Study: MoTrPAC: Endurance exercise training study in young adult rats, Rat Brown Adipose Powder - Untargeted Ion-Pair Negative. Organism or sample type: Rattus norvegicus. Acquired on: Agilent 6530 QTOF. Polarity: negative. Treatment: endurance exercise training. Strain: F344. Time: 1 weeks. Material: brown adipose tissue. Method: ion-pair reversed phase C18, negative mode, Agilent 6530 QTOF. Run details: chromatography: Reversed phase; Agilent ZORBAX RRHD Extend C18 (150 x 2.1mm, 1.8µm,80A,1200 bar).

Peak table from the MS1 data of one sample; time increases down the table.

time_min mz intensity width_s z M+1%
3.06 129.061 5.9e3 10 - -
3.06 287.050 2.8e3 10 - -
3.11 387.117 5.0e3 11 1 22
3.11 276.942 3.1e3 24 - -
3.16 358.945 3.2e3 10 - -
3.20 452.913 2.0e3 17 - -
3.21 574.949 2.9e3 37 - -
3.21 440.961 2.2e3 19 - -
3.21 450.925 2.0e3 22 - -
3.23 638.973 2.5e3 14 - -
3.26 296.901 2.2e3 34 - -
3.28 340.994 3.9e3 31 - -
3.28 576.937 2.4e3 33 - -
3.30 580.985 2.5e3 33 - -
3.30 558.957 2.2e3 23 - -
3.30 658.939 2.1e3 10 - -
3.31 534.922 3.2e3 26 - -
3.33 412.933 2.5e3 40 - -
3.35 352.947 2.5e3 33 - -
3.35 390.861 2.1e3 14 - -
3.35 522.968 2.0e3 24 - -
3.38 176.988 2.2e3 37 - -
3.38 232.976 2.0e3 19 - -
3.40 347.946 2.3e3 35 - -
3.41 334.977 2.3e3 33 - -
3.43 518.951 2.5e3 28 - -
3.45 447.919 2.0e3 29 - -
3.46 447.922 2.6e3 26 - -
3.48 504.933 2.0e3 20 - -
3.50 416.979 3.1e3 34 - -
3.51 422.997 4.5e3 32 - -
3.51 314.872 2.1e3 29 - -
3.53 435.964 2.7e3 37 - -
3.56 598.957 3.1e3 34 - -
3.58 370.918 2.0e3 16 - -
3.60 511.951 2.5e3 34 - -
3.61 516.955 4.3e3 33 - -
3.61 616.932 2.0e3 17 - -
3.63 291.989 5.9e3 39 - -
3.63 365.919 3.5e3 34 - -
3.63 505.000 3.0e3 31 - -
3.63 529.924 2.8e3 32 - -
3.63 189.957 2.3e3 26 - -
3.63 368.923 2.0e3 18 - -
3.65 249.978 5.5e3 19 - -
3.65 267.934 3.8e3 22 - -
3.65 429.949 3.1e3 36 - -
3.65 118.926 2.4e3 19 - -
3.66 349.076 3.1e3 7 - -
3.66 425.063 3.0e3 5 - -
3.66 367.916 2.1e3 5 - -
3.68 535.154 2.0e3 6 - -
3.70 443.035 2.7e3 5 - -
3.70 244.014 2.2e3 5 - -
3.70 385.010 2.2e3 7 - -
3.71 436.109 3.4e3 4 - -
3.71 261.987 2.2e3 4 - -
3.73 371.001 4.0e3 12 - -
3.73 102.056 2.6e3 10 - -
3.75 316.084 3.8e3 10 1 32
3.76 678.063 2.1e3 8 - -
3.78 215.960 6.4e3 6 1 25
3.78 132.923 5.8e3 6 - -
3.78 201.981 4.8e3 6 - -
3.78 115.921 3.9e3 8 - -
3.78 366.999 3.2e3 16 - -
3.78 478.100 2.0e3 7 1 35
3.80 227.960 2.9e3 6 - -
3.81 349.019 8.6e3 9 1 13
3.81 515.046 5.3e3 9 - -
3.81 516.048 3.6e3 10 - -
3.81 537.028 2.1e3 10 - -
3.83 346.011 7.5e3 10 1 33
3.83 414.126 5.4e3 11 1 23
3.83 337.063 4.6e3 11 - -
3.83 522.063 3.6e3 11 - -
3.83 168.028 3.2e3 12 - -
3.83 500.081 3.2e3 10 - -
3.83 147.049 2.7e3 10 - -
3.83 722.029 2.2e3 4 - -
3.83 700.048 2.0e3 10 1 71
3.85 353.028 4.7e3 12 - -
3.85 258.979 2.7e3 11 - -
3.86 214.988 2.4e3 11 - -
3.90 117.929 4.0e3 12 - -
3.91 134.894 2.4e3 16 - -
3.91 535.153 2.0e3 9 - -
3.93 443.035 3.4e3 10 - -
3.93 118.926 2.6e3 28 - -
3.94 216.854 4.7e3 30 - -
3.94 349.076 3.5e3 9 - -
3.94 425.062 3.3e3 8 - -
3.94 440.026 2.6e3 10 - -
3.94 504.999 2.3e3 26 - -
3.94 400.979 2.2e3 23 - -
3.94 507.066 2.2e3 7 - -
3.96 130.944 5.1e3 27 - -
3.96 482.983 2.5e3 24 - -
3.96 383.014 2.2e3 11 - -
3.96 217.854 2.1e3 14 - -
